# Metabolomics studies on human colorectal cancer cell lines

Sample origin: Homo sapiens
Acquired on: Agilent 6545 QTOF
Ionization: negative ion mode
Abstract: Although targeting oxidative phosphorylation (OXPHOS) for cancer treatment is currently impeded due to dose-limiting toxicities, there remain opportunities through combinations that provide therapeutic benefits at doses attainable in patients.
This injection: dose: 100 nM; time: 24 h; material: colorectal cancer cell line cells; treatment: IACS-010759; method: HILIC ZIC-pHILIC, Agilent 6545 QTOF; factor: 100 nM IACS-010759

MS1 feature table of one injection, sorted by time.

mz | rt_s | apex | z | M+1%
313.199 | 217 | 7.3e3 | - | -
271.138 | 217 | 6.2e3 | - | -
239.159 | 217 | 4.7e3 | - | -
387.234 | 217 | 2.7e3 | - | -
180.989 | 218 | 8.9e3 | - | -
220.164 | 218 | 4.4e3 | - | -
199.170 | 218 | 4.2e3 | - | -
522.282 | 218 | 3.0e3 | - | -
193.087 | 218 | 2.7e3 | - | -
635.617 | 218 | 2.6e3 | - | -
383.350 | 218 | 2.6e3 | - | -
395.263 | 218 | 2.5e3 | - | -
709.606 | 218 | 2.3e3 | - | -
370.331 | 218 | 4.8e3 | - | -
388.155 | 218 | 4.0e3 | - | -
337.225 | 218 | 3.7e3 | - | -
395.243 | 218 | 3.3e3 | - | -
353.071 | 218 | 3.2e3 | - | -
644.983 | 218 | 2.9e3 | - | -
712.483 | 218 | 2.7e3 | - | -
299.183 | 218 | 2.5e3 | - | -
310.173 | 219 | 8.8e3 | - | -
808.595 | 219 | 5.0e3 | - | -
852.600 | 219 | 3.3e3 | - | -
244.155 | 220 | 7.8e3 | - | -
236.123 | 220 | 6.2e3 | - | -
341.192 | 220 | 5.8e3 | - | -
305.174 | 220 | 2.3e3 | - | -
713.523 | 220 | 2.5e3 | - | -
273.131 | 220 | 2.1e3 | - | -
632.594 | 220 | 2.1e3 | - | -
353.047 | 221 | 5.2e3 | - | -
256.256 | 221 | 3.3e3 | - | -
230.121 | 221 | 2.6e3 | - | -
241.162 | 221 | 2.4e3 | - | -
420.250 | 221 | 2.3e3 | - | -
330.979 | 222 | 6.4e3 | - | -
694.956 | 222 | 5.1e3 | - | -
269.159 | 222 | 5.0e3 | - | -
89.024 | 222 | 4.5e3 | - | -
171.139 | 222 | 2.9e3 | - | -
732.559 | 222 | 2.3e3 | - | -
616.470 | 222 | 7.6e3 | - | -
373.082 | 222 | 3.7e3 | - | -
285.239 | 222 | 2.7e3 | - | -
597.303 | 222 | 2.6e3 | - | -
295.002 | 222 | 2.1e3 | - | -
231.004 | 223 | 6.1e3 | - | -
269.157 | 223 | 5.7e3 | - | -
321.209 | 223 | 3.7e3 | - | -
229.179 | 223 | 2.7e3 | - | -
321.169 | 223 | 2.4e3 | - | -
342.164 | 223 | 2.3e3 | - | -
265.147 | 224 | 9.8e3 | - | -
877.623 | 224 | 4.0e3 | - | -
340.225 | 224 | 3.6e3 | - | -
674.483 | 224 | 2.7e3 | - | -
808.581 | 224 | 4.5e3 | - | -
599.318 | 224 | 3.5e3 | - | -
281.173 | 224 | 2.4e3 | - | -
840.545 | 225 | 7.5e3 | - | -
298.155 | 225 | 3.3e3 | - | -
758.572 | 225 | 3.0e3 | - | -
643.488 | 225 | 2.2e3 | - | -
712.625 | 225 | 2.1e3 | - | -
772.568 | 226 | 5.0e3 | - | -
381.235 | 226 | 3.1e3 | - | -
655.448 | 226 | 2.8e3 | - | -
217.144 | 226 | 2.8e3 | - | -
247.460 | 226 | 3.7e3 | - | -
861.659 | 226 | 3.3e3 | - | -
889.667 | 226 | 2.6e3 | - | -
881.522 | 227 | 5.7e3 | - | -
418.098 | 227 | 4.6e3 | - | -
738.532 | 227 | 3.1e3 | - | -
537.533 | 228 | 7.5e3 | - | -
341.188 | 228 | 4.3e3 | - | -
253.143 | 228 | 4.1e3 | - | -
809.598 | 228 | 2.5e3 | - | -
329.190 | 228 | 7.3e3 | - | -
865.497 | 228 | 4.9e3 | - | -
394.997 | 228 | 4.7e3 | - | -
560.898 | 228 | 4.4e3 | - | -
738.501 | 228 | 4.1e3 | - | -
256.253 | 228 | 2.6e3 | - | -
314.198 | 228 | 2.5e3 | - | -
732.549 | 228 | 2.2e3 | - | -
739.520 | 228 | 2.2e3 | - | -
340.205 | 229 | 6.8e3 | - | -
279.179 | 229 | 3.8e3 | - | -
799.642 | 229 | 2.5e3 | - | -
268.162 | 229 | 2.4e3 | - | -
157.123 | 230 | 9.0e3 | - | -
380.975 | 230 | 4.7e3 | - | -
245.003 | 230 | 3.9e3 | - | -
335.185 | 230 | 3.3e3 | - | -
359.205 | 230 | 3.3e3 | - | -
351.179 | 230 | 3.1e3 | - | -
209.154 | 230 | 2.7e3 | - | -
480.969 | 230 | 2.4e3 | - | -
270.206 | 230 | 2.8e3 | - | -
298.156 | 230 | 2.6e3 | - | -
599.346 | 230 | 2.1e3 | - | -
209.111 | 231 | 6.8e3 | - | -
157.138 | 231 | 4.5e3 | - | -
247.457 | 231 | 4.2e3 | - | -
773.570 | 231 | 3.1e3 | - | -
361.148 | 232 | 4.7e3 | - | -
430.972 | 232 | 3.8e3 | - | -
361.173 | 232 | 2.7e3 | - | -
313.165 | 232 | 1.1e4 | - | -
644.959 | 232 | 5.8e3 | - | -
524.296 | 233 | 3.6e3 | - | -
281.173 | 233 | 2.5e3 | - | -
833.555 | 234 | 5.6e3 | - | -
353.201 | 234 | 3.7e3 | - | -
594.988 | 234 | 3.0e3 | - | -
380.998 | 234 | 2.5e3 | - | -
315.175 | 234 | 4.9e3 | - | -
844.945 | 234 | 4.4e3 | - | -
245.139 | 234 | 4.0e3 | - | -
331.000 | 234 | 3.2e3 | - | -
882.515 | 234 | 2.5e3 | - | -
878.619 | 234 | 2.5e3 | - | -
202.091 | 234 | 2.1e3 | - | -
361.151 | 235 | 4.6e3 | - | -
562.899 | 235 | 2.5e3 | - | -
343.169 | 235 | 2.4e3 | - | -
314.195 | 235 | 2.4e3 | - | -
480.332 | 236 | 3.1e3 | - | -
315.199 | 236 | 2.7e3 | - | -
251.163 | 236 | 2.1e3 | - | -
834.615 | 237 | 7.1e3 | - | -
66.010 | 237 | 6.4e3 | - | -
421.234 | 237 | 3.5e3 | - | -
256.191 | 237 | 3.0e3 | - | -
295.002 | 237 | 2.8e3 | - | -
213.112 | 237 | 2.8e3 | - | -
555.270 | 237 | 2.1e3 | - | -
349.163 | 237 | 2.1e3 | - | -
285.135 | 237 | 2.1e3 | - | -
746.543 | 237 | 9.0e3 | - | -
313.189 | 237 | 5.7e3 | - | -
365.160 | 237 | 2.3e3 | - | -
741.536 | 237 | 2.3e3 | - | -
481.315 | 237 | 2.3e3 | - | -
314.167 | 237 | 2.3e3 | - | -
744.952 | 238 | 5.1e3 | - | -
715.507 | 238 | 3.4e3 | - | -
345.190 | 239 | 5.0e3 | - | -
272.186 | 239 | 4.0e3 | - | -
341.191 | 239 | 3.2e3 | - | -
253.142 | 239 | 3.4e3 | - | -
173.118 | 239 | 2.5e3 | - | -
583.343 | 239 | 2.4e3 | - | -
435.082 | 240 | 2.2e3 | - | -
299.149 | 241 | 2.8e3 | - | -
330.981 | 241 | 5.2e3 | - | -
794.949 | 241 | 4.3e3 | - | -
247.458 | 241 | 4.1e3 | - | -
255.122 | 241 | 2.8e3 | - | -
307.187 | 241 | 2.3e3 | - | -
435.252 | 241 | 2.3e3 | - | -
326.207 | 242 | 3.2e3 | - | -
345.216 | 242 | 2.8e3 | - | -
584.355 | 243 | 5.0e3 | 1 | 47
120.053 | 243 | 4.4e3 | - | -
418.099 | 243 | 4.4e3 | - | -
199.097 | 243 | 4.2e3 | - | -
301.161 | 243 | 3.6e3 | - | -
271.140 | 243 | 3.3e3 | - | -
758.566 | 243 | 2.3e3 | - | -
298.161 | 243 | 2.2e3 | - | -
337.226 | 243 | 2.1e3 | - | -
563.580 | 243 | 2.1e3 | - | -
556.325 | 244 | 9.2e3 | 1 | 37
582.340 | 244 | 6.6e3 | - | -
464.313 | 244 | 3.5e3 | - | -
253.145 | 244 | 3.4e3 | - | -
773.538 | 244 | 3.1e3 | - | -
772.573 | 244 | 3.0e3 | - | -
738.516 | 244 | 2.9e3 | - | -
481.315 | 244 | 2.7e3 | - | -
554.308 | 244 | 2.5e3 | - | -
337.163 | 244 | 2.4e3 | - | -
594.962 | 245 | 7.2e3 | - | -
478.293 | 245 | 6.9e3 | - | -
492.345 | 245 | 2.7e3 | - | -
836.629 | 245 | 2.3e3 | - | -
860.634 | 245 | 2.3e3 | - | -
500.278 | 245 | 4.3e3 | - | -
331.198 | 245 | 2.5e3 | - | -
480.309 | 246 | 7.3e3 | - | -
807.578 | 246 | 5.5e3 | - | -
331.176 | 246 | 4.3e3 | - | -
478.318 | 246 | 3.8e3 | - | -
353.197 | 246 | 3.1e3 | - | -
489.222 | 246 | 3.0e3 | - | -
250.977 | 246 | 3.0e3 | - | -
409.233 | 246 | 2.4e3 | - | -
